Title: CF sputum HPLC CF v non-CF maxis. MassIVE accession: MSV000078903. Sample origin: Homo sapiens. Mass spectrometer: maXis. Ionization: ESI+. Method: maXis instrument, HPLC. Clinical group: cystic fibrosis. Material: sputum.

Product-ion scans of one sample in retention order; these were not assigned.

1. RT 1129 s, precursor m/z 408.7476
strong (>30%): 120.0821 128.1058 132.1016 159.0900 263.1395 287.2001
medium (5-30%): 203.1412 217.1351 245.1885 264.1431 272.1759 300.1724 301.1794 315.1673

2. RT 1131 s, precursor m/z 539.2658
strong (>30%): 263.1385
medium (5-30%): 120.0806 121.0820 136.0771 159.0897 171.1091 212.1056 217.1370 231.1109 249.1229 264.1416 277.1203 298.1600 453.2520

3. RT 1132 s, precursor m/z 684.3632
strong (>30%): 247.1107 320.1592 504.2473
medium (5-30%): 166.0851 199.1372 201.1193 229.1171 229.1586 233.1475 249.1127 279.1413 279.1713 321.1644 401.1672

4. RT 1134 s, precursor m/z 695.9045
strong (>30%): 129.1021 166.0861 258.1082 265.1549 320.1611 357.1751 393.2510 428.2149 527.2819
medium (5-30%): 120.0811 321.1618 329.1805 358.1800 401.1702

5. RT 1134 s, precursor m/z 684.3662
strong (>30%): 247.1119 320.1599 321.1639 500.2313 504.2418
medium (5-30%): 120.0835 201.1238 215.1385 229.1203 365.2130 401.1674 407.1899 505.2523 557.2440

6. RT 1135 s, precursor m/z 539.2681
strong (>30%): 263.1390
medium (5-30%): 120.0804 129.1035 143.1177 169.0962 212.1019 229.1124 229.1521 231.0594 231.1140 249.1232 264.1417 277.1159 325.1482

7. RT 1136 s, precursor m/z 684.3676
strong (>30%): 320.1600 504.2447 505.2480
medium (5-30%): 166.0850 201.1244 229.1203 229.1580 247.1142 263.1361 308.1966 321.1652 401.1693 407.1913 500.2393

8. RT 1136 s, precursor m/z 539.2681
strong (>30%): 120.0812 249.1213 263.1384
medium (5-30%): 132.1035 187.1087 195.0788 212.1015 213.1058 233.1136 250.1287 264.1387 297.1579 299.1648 313.1536

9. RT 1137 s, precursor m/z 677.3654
strong (>30%): 120.0793 174.0899 202.0825 229.1530 288.2053 321.1508 331.1426 349.1480 448.2168
medium (5-30%): 132.1025 345.1813 417.2473 420.2254 564.3159

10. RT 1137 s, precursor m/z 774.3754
strong (>30%): 229.1189 229.1547 388.0993 413.1635 431.1746 473.1880 501.1799 544.2592 572.2171
medium (5-30%): 231.0612 344.1451 474.1928 502.1839 573.2225

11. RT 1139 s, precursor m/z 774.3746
strong (>30%): 229.1538 388.0983 413.1630 501.1860 572.2189
medium (5-30%): 231.0634 273.0715 298.1400 344.1474 389.1001 431.1837 498.2511 516.2665 526.2503

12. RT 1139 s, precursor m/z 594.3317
strong (>30%): 120.0799 173.1289 201.1223 316.1495
medium (5-30%): 166.0891 169.1289 174.1294 183.1135 202.1273 213.1613 229.1191 230.1201 279.1703 317.1542

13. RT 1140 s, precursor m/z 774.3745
strong (>30%): 229.1176 229.1544 388.0986 413.1656 473.1868 501.1808 502.1830 572.2234
medium (5-30%): 158.0386 231.0638 344.1477 389.1003 431.1769 516.2729

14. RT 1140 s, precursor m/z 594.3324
strong (>30%): 173.1260 201.1238 316.1471
medium (5-30%): 120.0788 130.0649 132.1008 166.0864 174.1322 229.1188 229.1550 298.1385 317.1539 360.1797 411.1278

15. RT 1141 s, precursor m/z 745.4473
strong (>30%): 159.0916 201.1270 272.1749 287.1689 297.1541 300.1684 315.1627 316.1643 446.2621 501.2415 586.3380
medium (5-30%): 357.1905 428.1752 614.3327

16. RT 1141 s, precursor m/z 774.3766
strong (>30%): 158.0454 185.1288 229.1548 231.0604 388.0982 389.1037 473.1855 501.1795 502.1887 572.2219 573.2241
medium (5-30%): 215.1387 413.1658 574.2206

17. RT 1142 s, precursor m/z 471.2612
strong (>30%): 102.0551 120.0816 183.1138 197.1262 215.1379 229.1204
medium (5-30%): 118.0887 130.0617 132.1009 136.0751 199.1796 201.1230 225.1227 231.1154

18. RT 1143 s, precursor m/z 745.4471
strong (>30%): 272.1749 287.1708 297.1561 300.1696 315.1655 446.2593 483.2346 501.2455 597.3188 614.3292
medium (5-30%): 159.0909 414.2128 428.2511 596.3179

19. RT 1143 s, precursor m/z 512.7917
strong (>30%): 159.0903 159.1127 187.1064 373.1868
medium (5-30%): 116.0678 120.0806 130.0641 160.1174 173.0938 219.1187 245.1856 269.1239 272.1713 284.2002

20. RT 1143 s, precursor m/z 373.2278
strong (>30%): 116.0712 120.0822 132.1014 159.0924 231.1124 272.1757
medium (5-30%): 115.0483 127.1216 130.0670 170.0606 186.1262 197.1276 242.1185 300.1714

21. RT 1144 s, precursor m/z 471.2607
strong (>30%): 120.0813 197.1280 215.1384 229.1167
medium (5-30%): 119.0895 129.1007 132.1023 159.0894 169.1310 183.1115 187.1096 201.1235 231.1109 243.1418

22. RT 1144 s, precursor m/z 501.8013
strong (>30%): 159.0918 159.1119 187.1075 203.1403 373.1888 486.2709
medium (5-30%): 182.0797 272.1765 287.1686 297.1553 300.1664 315.1668 369.2116 374.1807

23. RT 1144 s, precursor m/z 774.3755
strong (>30%): 388.0982 473.1854 501.1818 572.2198
medium (5-30%): 158.0434 203.1398 215.1392 231.0586 273.0716 274.1755 370.0909 455.1751 474.1946 502.1852

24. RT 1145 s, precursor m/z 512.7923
strong (>30%): 159.0933 159.1114 187.1058
medium (5-30%): 120.0810 131.0825 160.0921 203.1396 229.1528 231.1657 237.1192 272.1735 284.1944 300.1665 397.2758

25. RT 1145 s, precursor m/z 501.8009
strong (>30%): 159.0930 159.1122 187.1077 203.1375 272.1742 315.1686 373.1870
medium (5-30%): 120.0800 160.1165 204.1406 297.1556 400.2548 410.2384 428.2528

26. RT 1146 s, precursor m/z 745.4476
strong (>30%): 159.0921 272.1752 287.1704 297.1561 300.1709 315.1653 446.2599 483.2346 501.2461 596.3170
medium (5-30%): 269.1610 447.2630 586.3365 614.3322

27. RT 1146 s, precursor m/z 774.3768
strong (>30%): 231.0595 388.0985 473.1868 501.1824 502.1846 572.2203 573.2285
medium (5-30%): 158.0470 166.0863 203.1363 229.1551 273.0701 389.0992 643.2472

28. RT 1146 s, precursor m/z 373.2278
strong (>30%): 116.0708 132.1020 272.1747
medium (5-30%): 116.1084 120.0815 130.0647 133.1047 150.0565 159.0914 197.1276 227.1516 231.1131 232.1141 269.1629

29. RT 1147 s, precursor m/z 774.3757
strong (>30%): 388.0989 473.1887 501.1845 572.2203
medium (5-30%): 143.0814 203.0669 231.0620 273.0733 274.1735 389.1021 474.1889 502.1841 573.2177 643.2584

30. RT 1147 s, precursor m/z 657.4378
strong (>30%): 199.1811 227.1752 245.1863 284.1940 300.1560 385.2451 413.2387 526.3217
medium (5-30%): 187.0717 272.1638 301.1610 386.2528 395.2238 415.2444

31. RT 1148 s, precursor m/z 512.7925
strong (>30%): 159.0920 159.1126 187.1070
medium (5-30%): 120.0818 158.0969 171.1169 235.1077 257.0594 272.1712 279.1659 284.1272 284.1865 373.1882 411.7184

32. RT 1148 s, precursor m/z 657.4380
strong (>30%): 187.0711 199.1805 227.1764 245.1849 300.1552 413.2386
medium (5-30%): 229.1558 243.1331 284.1993 301.1565 356.2162 385.2432 414.2377 499.3338

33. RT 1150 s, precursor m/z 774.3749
strong (>30%): 388.0973 389.1013 473.1882 501.1839 572.2194
medium (5-30%): 158.0450 203.1352 231.0602 273.0765 274.1002 274.1762 502.1815 573.2196 643.2525

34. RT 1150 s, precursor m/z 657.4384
strong (>30%): 199.1803 227.1765 245.1861 300.1541 413.2389
medium (5-30%): 171.1096 187.0709 243.1330 284.2008 301.1602 385.2443 386.2425 414.2430 431.2460

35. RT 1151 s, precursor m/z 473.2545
strong (>30%): 120.0802 215.1387 245.1846
medium (5-30%): 129.0985 132.1013 148.0779 169.1342 197.0972 197.1253 199.1799 201.1261 216.1437 257.0952 373.1789

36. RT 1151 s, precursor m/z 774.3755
strong (>30%): 360.1075 388.0988 389.0989 473.1851 501.1820 572.2217
medium (5-30%): 120.0822 185.1280 231.0613 274.1695 474.1867 502.1877 573.2217 643.2544

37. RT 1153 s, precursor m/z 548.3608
strong (>30%): 143.1186 166.0864 171.1134 185.1645 213.1589 270.1814
medium (5-30%): 115.9622 117.9581 120.0798 159.0931 160.0945 172.1189 271.1854 355.2678

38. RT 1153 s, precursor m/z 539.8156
strong (>30%): 132.1000 189.1230 297.1557 325.1494 326.1497 453.2464
medium (5-30%): 118.0867 120.0811 129.1026 136.0739 229.1496 313.1548 372.1599 438.2302

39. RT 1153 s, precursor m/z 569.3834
strong (>30%): 229.1172 229.1544
medium (5-30%): 133.0852 159.0947 201.1248 230.1584 242.1501 261.1641 303.1297 339.1670 342.2003 470.2737 555.3769 566.2089

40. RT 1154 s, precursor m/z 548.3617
strong (>30%): 143.1177 185.1653 213.1596 270.1811
medium (5-30%): 120.0804 159.0914 166.0858 171.1136 186.1672 214.1628 271.1827 279.1702 297.1541 355.2687

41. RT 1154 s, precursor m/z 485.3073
strong (>30%): 118.0865 120.0807 132.1015 169.0957 197.1279 199.1787 201.1231 227.1745 232.1305 245.1300 245.1866 316.1638 365.2200
medium (5-30%): 215.1037

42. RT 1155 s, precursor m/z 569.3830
strong (>30%): 229.1177 229.1548
medium (5-30%): 159.0917 201.1261 230.1202 230.1562 231.1667 242.1473 325.1441 339.1617 342.2027 440.3215 555.3857 566.2188

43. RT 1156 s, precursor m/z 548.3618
strong (>30%): 143.1176 166.0859 185.1649 213.1592 270.1799
medium (5-30%): 118.0852 120.0805 159.0918 171.1128 229.1563 242.1879 271.1859 325.1470 355.2732

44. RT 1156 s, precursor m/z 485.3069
strong (>30%): 120.0801 169.1331 199.1791 245.1847
medium (5-30%): 169.0961 197.1300 201.1240 219.1368 227.1039 227.1735 232.1277 262.1202 316.1651 365.2172

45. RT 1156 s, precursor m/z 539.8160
strong (>30%): 120.0818 159.0938 189.1214 229.1202 263.0980 297.1546 313.1523 325.1516 453.2430
medium (5-30%): 212.1018 229.1584 279.1689 298.1573 326.1543

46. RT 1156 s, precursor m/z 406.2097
strong (>30%): 136.0763
medium (5-30%): 95.0548 119.0478 132.1029 137.0810 153.0676 155.1224 199.1091 202.0876 213.0606 219.1083 237.0371 247.1084 248.1173

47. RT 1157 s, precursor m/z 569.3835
strong (>30%): 229.1172 229.1551
medium (5-30%): 159.0918 166.0831 201.1233 230.1553 242.1476 328.2210 335.1361 339.1636 340.1711 352.1703 456.3178 555.3817

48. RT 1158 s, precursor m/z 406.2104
strong (>30%): 136.0747
medium (5-30%): 113.0695 119.0489 120.0816 132.1022 137.0794 143.1218 153.0658 174.9875 202.0848 222.1147 247.1068 280.1932 286.0809

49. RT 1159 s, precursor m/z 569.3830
strong (>30%): 229.1545
medium (5-30%): 120.0827 159.0913 201.1241 229.1200 230.1538 242.1529 328.2221 339.1660 340.1719 342.2030 440.3217 456.3135 470.2602

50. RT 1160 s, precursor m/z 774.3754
strong (>30%): 388.0994 473.1868 501.1820 572.2198
medium (5-30%): 120.0807 203.1403 231.0612 256.1641 273.0687 370.0902 389.1030 474.1925 502.1875 573.2266

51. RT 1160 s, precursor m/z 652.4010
strong (>30%): 229.1546
medium (5-30%): 120.0845 129.1024 200.1419 212.1034 213.1602 215.1384 228.1346 230.1583 243.1346 247.1446 311.1712 428.2517 485.3257

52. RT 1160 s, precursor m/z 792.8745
strong (>30%): 229.1551 230.1586
medium (5-30%): 118.0877 215.1026 263.1411 472.2030 473.1995 501.1846 502.1909 546.2820 559.2481 572.2202 643.2578 774.3665

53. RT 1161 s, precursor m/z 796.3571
strong (>30%): 229.1536
medium (5-30%): 230.1550 278.1171 296.1600 299.1722 312.1833 360.1333 388.0842 406.2012 415.1943 455.1738 460.1629 559.2298 573.2251

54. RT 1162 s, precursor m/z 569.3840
strong (>30%): 229.1181 229.1540
medium (5-30%): 201.1232 230.1227 230.1566 242.1503 243.1516 328.2193 339.1667 342.2057 440.3243 455.3072 470.2571 555.3842

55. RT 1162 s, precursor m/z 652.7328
strong (>30%): 229.1547
medium (5-30%): 185.1681 200.1366 201.1247 212.0996 213.1614 228.1379 230.1550 316.1124 328.1800 328.2196 330.1675 373.1945 428.2475

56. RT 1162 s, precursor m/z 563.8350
strong (>30%): 159.0919 173.1274 263.1390 352.1658
medium (5-30%): 120.0816 133.1049 166.0876 187.1066 274.1069 302.1520 312.1548 396.1850 407.2271 449.2415

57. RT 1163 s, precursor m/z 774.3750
strong (>30%): 388.0978 473.1885 501.1819 572.2180
medium (5-30%): 158.0448 203.1396 231.0605 273.0726 274.1757 389.1034 474.1909 502.1848 573.2224 643.2535

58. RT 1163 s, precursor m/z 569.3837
strong (>30%): 229.1186 229.1548
medium (5-30%): 201.1235 228.1718 230.1226 230.1572 242.1498 328.2216 342.2016 440.3217 456.3161 470.2605 555.3789 566.2242

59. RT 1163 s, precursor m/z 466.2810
strong (>30%): 132.1022 159.0923 159.1109 373.1865
medium (5-30%): 129.1008 133.1046 160.0973 183.1465 245.1856 272.1787 297.1590 300.1745 315.1685 410.2304

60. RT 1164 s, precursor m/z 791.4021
strong (>30%): 388.0978 473.1841 501.1815 502.1890 572.2193 573.2200 643.2523
medium (5-30%): 136.0792 203.1399 229.1538 231.0612 274.1768 390.1049 503.1783

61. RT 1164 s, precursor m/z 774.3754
strong (>30%): 388.0986 473.1858 501.1825 572.2189
medium (5-30%): 158.0444 231.0615 273.0699 274.1762 389.1010 474.1920 502.1841 503.1862 573.2217 643.2568

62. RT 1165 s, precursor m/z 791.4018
strong (>30%): 388.0994 501.1790 502.1833 572.2178 573.2200
medium (5-30%): 185.1267 203.1415 229.1562 231.0574 409.2473 455.1862 473.1886 474.1820 643.2528

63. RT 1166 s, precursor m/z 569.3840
strong (>30%): 229.1548
medium (5-30%): 183.1469 201.1232 229.1176 230.1199 230.1573 242.1499 328.2278 342.2023 440.3232 456.3175 470.2623
weak (<5%): 327.2385 555.3869

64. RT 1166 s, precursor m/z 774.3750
strong (>30%): 388.0975 473.1896 501.1820 572.2211
medium (5-30%): 158.0455 201.1245 231.0594 273.0723 274.1765 389.1035 455.1772 474.1911 502.1852 573.2240

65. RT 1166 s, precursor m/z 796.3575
strong (>30%): 203.1071 215.1380 216.0923 229.1508 230.1624 279.1727 338.1153 389.0973 459.2091 471.2737 572.2117 639.2972 640.2944 664.3815

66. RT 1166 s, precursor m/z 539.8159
strong (>30%): 189.1242 297.1568 325.1509
medium (5-30%): 118.0863 120.0803 129.1021 150.0592 212.1042 298.1614 326.1507 425.2465 438.2320 453.2486 524.2844

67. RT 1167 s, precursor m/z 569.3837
strong (>30%): 229.1545
medium (5-30%): 166.0871 201.1233 229.1195 230.1182 230.1567 231.1602 242.1509 341.2584 342.2013 440.3238 456.3151 470.2586
weak (<5%): 129.1015

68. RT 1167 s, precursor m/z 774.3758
strong (>30%): 388.0987 389.1030 473.1869 501.1797 572.2198
medium (5-30%): 120.0797 158.0452 229.1565 231.0619 273.0717 502.1892 573.2255 574.2205 643.2582

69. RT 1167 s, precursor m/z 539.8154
strong (>30%): 189.1236 297.1544 325.1511 453.2423
medium (5-30%): 118.0873 120.0804 129.1025 212.1028 298.1568 313.1542 326.1513 410.2414 438.2344 524.2823

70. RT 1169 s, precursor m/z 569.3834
strong (>30%): 229.1537
medium (5-30%): 136.0751 201.1226 217.1339 229.1190 230.1199 230.1573 242.1484 328.2193 335.1400 342.2032 440.3217 456.3147 566.2217

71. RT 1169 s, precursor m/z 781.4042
strong (>30%): 120.0807 259.0913 406.1608 501.2292 519.2471
medium (5-30%): 183.1498 227.1056 233.1617 263.1384 268.1671 376.2257 415.2320 491.2420 574.2844

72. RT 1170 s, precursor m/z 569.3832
strong (>30%): 159.0928 229.1540 230.1570 335.1387 352.1653 566.2206
medium (5-30%): 160.0930 187.1038 201.1223 215.1043 229.1185 267.1287 359.2276 567.2367

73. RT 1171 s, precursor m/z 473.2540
strong (>30%): 120.0803 186.0910 215.1379
medium (5-30%): 132.1028 162.0910 166.0866 183.1124 197.1298 199.1786 203.1410 216.1385 229.1203 231.1120 245.0980

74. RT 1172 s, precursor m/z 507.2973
strong (>30%): 201.1233 229.1183
medium (5-30%): 120.0804 141.0999 156.1035 166.0856 167.0897 199.1829 202.1238 216.1261 230.1207 243.1334 279.1682 393.1740

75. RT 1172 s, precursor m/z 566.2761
strong (>30%): 159.0921 187.1069 335.1383
medium (5-30%): 120.0811 129.1022 132.0812 160.0950 201.1264 229.1197 229.1542 263.1422 336.1420 352.1675 453.1432

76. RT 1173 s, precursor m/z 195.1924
strong (>30%): 95.0601 96.0675 109.0764 137.1042
medium (5-30%): 83.0628 93.9455 103.0571 109.1094 110.0751 120.0797 120.9874 123.0898 156.9603

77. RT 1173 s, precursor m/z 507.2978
strong (>30%): 201.1240 229.1176
medium (5-30%): 120.0800 156.1064 166.0870 183.1111 184.0768 202.1272 261.1587 279.1694 394.1589
weak (<5%): 132.1051 227.0380 230.1252

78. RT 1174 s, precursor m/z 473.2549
strong (>30%): 215.1387
medium (5-30%): 120.0799 132.0985 154.1616 166.0853 169.1348 199.0690 199.1815 229.1550 231.1140 232.1148 240.1327 294.1427 362.1690

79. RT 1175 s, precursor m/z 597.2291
strong (>30%): 411.1316 412.1307
medium (5-30%): 120.0821 136.0762 159.0917 229.1537 262.0820 267.1389 280.0972 349.1549 352.1273 365.1277 366.1308 394.1208

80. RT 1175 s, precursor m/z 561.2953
strong (>30%): 120.0804 263.1388
medium (5-30%): 187.0725 201.0826 274.1177 276.1133 277.1146 300.1806 329.1421 349.1528 385.1400 448.2266 449.2204 559.2332

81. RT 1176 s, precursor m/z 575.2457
strong (>30%): 104.0528 159.0925 188.0705 205.0974 212.1027 240.0976 336.1374
medium (5-30%): 120.0810 129.0658 160.0970 189.0742 241.1018 337.1370 338.1369

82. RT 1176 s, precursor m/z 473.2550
strong (>30%): 120.0808 215.1386 231.1110
medium (5-30%): 130.0573 158.0931 162.0912 169.1318 186.0922 199.1839 201.1258 216.1411 227.1758 229.1531 232.1201

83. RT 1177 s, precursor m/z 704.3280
strong (>30%): 229.1198 387.1320
medium (5-30%): 159.0927 212.0979 215.1372 222.0869 229.1550 240.0954 242.1501 318.1788 334.1201 342.1997 388.1343 545.2174

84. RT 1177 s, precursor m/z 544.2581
strong (>30%): 159.0923
medium (5-30%): 120.0816 132.1021 136.0760 160.0934 187.0861 229.1529 261.1387 274.1168 284.1057 301.1520 385.1521 395.1330 542.2330

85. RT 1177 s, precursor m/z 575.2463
strong (>30%): 104.0527 188.0705 205.0982 240.0972
medium (5-30%): 129.0644 136.0742 159.0917 167.0820 195.0764 212.1041 223.0724 241.1011 278.1160 336.1369

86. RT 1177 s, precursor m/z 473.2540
strong (>30%): 215.1391
medium (5-30%): 120.0805 121.0816 132.1033 156.0997 197.1284 199.1821 211.0934 216.1422 229.1557 231.1123 285.1557 311.1673 317.1351

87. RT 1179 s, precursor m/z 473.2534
strong (>30%): 215.1388 231.1133
medium (5-30%): 112.1098 120.0802 132.1029 169.1348 186.0886 197.1285 216.1414 229.1212 229.1530 232.1160 303.1136 362.1671

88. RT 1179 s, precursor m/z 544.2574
strong (>30%): 159.0921
medium (5-30%): 110.0701 120.0805 132.1027 144.0785 185.0956 187.0847 188.0706 200.1797 201.1250 301.1570 302.1578 318.1840 385.1487

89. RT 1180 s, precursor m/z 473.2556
strong (>30%): 215.1389 231.1130
medium (5-30%): 120.0802 169.1324 171.1133 172.0768 185.1307 216.1407 229.1547 240.1325 246.0933 285.1545 362.1675 442.2060

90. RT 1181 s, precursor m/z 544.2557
strong (>30%): 120.0810 159.0920
medium (5-30%): 130.0668 132.0801 132.1040 160.0937 187.0861 188.0937 201.1234 229.1561 301.1581 367.1408 385.1541 414.1516

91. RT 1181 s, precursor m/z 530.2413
strong (>30%): 159.0915
medium (5-30%): 115.0592 118.0857 130.0647 136.0749 160.0939 169.0764 187.0866 188.0662 197.1139 199.1823 245.1800 287.1407 304.1638
